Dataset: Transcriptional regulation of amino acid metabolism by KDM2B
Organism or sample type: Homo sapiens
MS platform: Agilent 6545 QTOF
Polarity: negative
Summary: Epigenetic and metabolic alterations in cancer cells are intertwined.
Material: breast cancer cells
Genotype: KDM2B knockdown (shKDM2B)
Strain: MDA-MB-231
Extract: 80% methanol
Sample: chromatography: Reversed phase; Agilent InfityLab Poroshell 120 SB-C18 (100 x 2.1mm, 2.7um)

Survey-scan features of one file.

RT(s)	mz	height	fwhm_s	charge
655	441.021	4.6e4	78	-
655	215.042	3.6e4	17	-
656	821.420	1.0e5	4	1
656	347.034	7.1e4	112	-
656	292.987	6.9e4	28	-
656	284.997	6.9e4	3	-
656	343.004	6.7e4	15	-
656	345.018	5.2e4	60	-
656	418.996	4.8e4	14	-
657	323.014	3.7e5	203	1
657	490.088	1.7e5	4	1
657	310.997	1.5e5	41	-
657	376.134	1.3e5	4	-
657	909.230	1.2e5	3	1
657	254.031	1.2e5	5	-
657	320.998	1.1e5	10	1
657	242.985	7.8e4	21	-
657	508.032	6.6e4	4	-
657	538.063	6.3e4	5	-
657	522.102	5.4e4	4	-
657	281.045	5.1e4	20	-
657	375.028	4.2e4	10	-
657	355.021	3.6e5	171	-
657	399.010	1.2e5	187	-
657	222.999	1.1e5	50	-
657	377.025	4.4e4	13	-
657	512.070	4.0e4	4	-
658	526.166	1.5e5	5	1
658	365.025	1.1e5	9	-
659	246.981	1.7e5	32	-
659	423.124	1.2e5	4	1
659	407.035	3.8e4	31	-
659	171.102	3.7e4	11	-
660	255.026	1.5e5	53	-
660	301.012	9.8e4	15	-
660	224.071	4.5e4	5	-
661	313.012	7.1e4	137	-
662	357.101	5.9e4	4	-
662	259.118	4.3e4	7	-
662	188.997	4.0e4	4	-
662	768.855	4.2e4	5	2
664	319.002	1.1e5	7	-
664	228.990	6.4e4	25	-
665	384.994	7.0e4	18	-
665	245.140	2.1e5	5	-
665	287.140	6.1e4	4	-
667	423.124	7.1e4	5	-
667	434.992	4.1e4	58	-
667	250.994	9.0e4	63	-
667	243.160	7.0e4	5	1
668	259.155	6.3e4	5	1
668	192.928	6.2e4	5	-
668	227.128	7.6e4	5	-
668	224.995	7.4e4	98	-
668	511.256	5.2e4	5	1
668	459.048	5.1e4	24	-
668	409.031	4.1e4	5	-
668	374.990	4.1e4	7	-
669	1154.212	8.1e4	4	3
670	479.018	4.0e4	65	-
670	294.982	2.9e5	22	1
670	324.993	1.1e5	45	-
671	273.135	8.9e4	6	-
671	271.156	4.6e4	19	-
673	236.096	1.5e5	6	-
673	185.081	3.9e4	3	-
674	365.025	1.1e5	11	-
674	186.998	5.5e4	11	-
674	409.051	4.3e4	3	1
674	407.035	4.3e4	9	-
675	351.009	2.0e5	186	-
675	258.171	1.2e5	5	-
675	395.035	7.3e4	118	-
675	377.044	4.8e4	6	-
675	207.004	4.7e4	7	-
675	197.002	4.3e4	50	-
675	255.160	3.7e4	4	-
675	344.979	6.0e4	8	-
676	317.006	6.2e4	14	-
676	435.028	4.3e4	10	-
676	329.161	3.9e4	14	-
676	461.193	3.9e4	14	-
676	303.055	1.5e5	3	-
676	120.044	8.7e4	6	-
676	377.025	5.7e4	13	-
676	697.873	4.3e4	5	2
677	267.078	1.9e5	5	1
677	375.009	4.4e4	13	-
678	367.004	1.0e5	163	-
680	319.039	1.4e5	46	-
680	281.046	5.4e4	8	-
680	483.030	4.1e4	68	-
682	257.140	2.9e5	5	1
682	367.020	8.8e4	9	-
682	289.008	8.5e4	15	-
682	253.010	7.7e4	46	-
682	311.013	7.3e4	6	-
682	229.009	7.1e4	12	-
682	376.987	6.5e4	7	-
682	473.026	5.1e4	40	-
682	342.008	3.9e4	90	-
683	713.402	1.4e5	5	1
683	411.010	5.5e4	19	-
683	207.046	4.3e4	8	-
684	173.027	8.0e4	5	-
684	288.992	8.3e4	17	-
684	389.182	8.2e4	4	1
684	259.119	4.5e4	7	-
685	375.028	5.5e4	5	-
685	434.992	4.4e4	9	-
685	287.198	3.7e4	3	-
686	459.048	5.1e4	9	-
686	509.045	4.2e4	30	-
686	185.118	5.9e4	6	-
686	257.002	4.8e4	60	-
687	411.047	5.8e4	7	-
687	215.128	5.2e4	3	-
688	221.129	2.0e5	5	1
688	178.123	6.0e4	5	-
689	267.135	6.5e4	5	-
689	206.017	4.3e4	5	-
689	315.182	4.1e4	11	-
689	223.097	2.2e5	5	1
690	278.987	1.1e5	38	-
690	192.988	6.1e4	14	-
690	375.009	5.7e4	4	-
690	469.014	4.6e4	77	-
691	320.998	1.2e5	25	-
691	244.985	6.8e4	10	-
691	310.997	6.2e4	5	-
691	197.002	3.6e4	29	-
691	383.015	1.7e5	204	1
691	367.003	9.1e4	6	1
691	206.050	4.5e4	5	-
691	259.155	3.6e4	6	-
692	267.006	7.1e4	77	-
692	273.135	6.0e4	6	-
693	300.063	1.3e5	5	-
693	381.167	9.8e4	6	1
693	336.039	9.5e4	5	-
693	346.068	5.9e4	3	-
693	459.048	5.5e4	7	-
693	271.156	4.4e4	6	-
693	281.003	1.1e5	25	-
693	241.145	4.9e4	7	-
694	311.013	6.4e4	8	-
694	461.007	5.2e4	44	-
694	309.102	4.0e4	4	-
694	497.009	3.6e4	33	-
695	369.000	1.9e5	101	-
695	374.990	7.0e4	15	-
695	487.005	4.2e4	47	-
695	489.199	3.7e4	5	1
696	222.999	9.9e4	13	-
696	317.023	8.2e4	51	-
696	944.475	6.2e4	4	1
696	471.733	5.0e4	4	2
696	187.133	6.0e4	3	-
697	247.000	1.3e5	9	-
697	377.025	5.6e4	10	-
697	259.119	5.2e4	3	-
698	459.011	5.1e4	6	-
698	376.987	5.8e4	5	-
699	321.057	1.0e5	4	-
699	331.002	8.1e4	117	-
699	417.000	9.6e4	92	-
699	379.040	7.0e4	82	-
699	229.009	4.0e4	6	-
701	245.002	5.7e4	2	-
701	245.140	5.8e4	5	-
703	268.985	9.3e4	66	-
703	501.020	5.3e4	67	1
703	173.027	8.5e4	7	-
703	223.020	8.4e4	47	-
704	209.094	2.3e5	7	1
704	1034.552	7.5e4	4	2
704	347.033	6.5e4	6	-
705	365.024	1.2e5	56	-
705	321.057	1.0e5	7	-
705	311.013	6.3e4	17	-
705	214.993	5.1e4	39	-
706	319.038	1.1e5	5	-
706	186.998	4.7e4	23	-
706	541.015	3.6e4	30	-
706	397.031	1.2e5	131	-
706	461.044	5.5e4	6	-
707	343.020	1.0e5	12	-
707	289.166	7.0e4	5	-
707	446.893	3.8e4	12	3
708	325.010	8.7e4	9	1
708	310.995	6.5e4	10	-
708	160.976	5.6e4	7	-
708	387.026	2.7e5	156	-
708	413.026	9.7e4	146	-
708	173.027	8.8e4	10	-
708	228.990	4.2e4	53	-
709	215.128	2.0e5	5	-
709	427.041	7.4e4	83	-
709	292.987	7.4e4	9	-
710	337.030	2.2e5	198	-
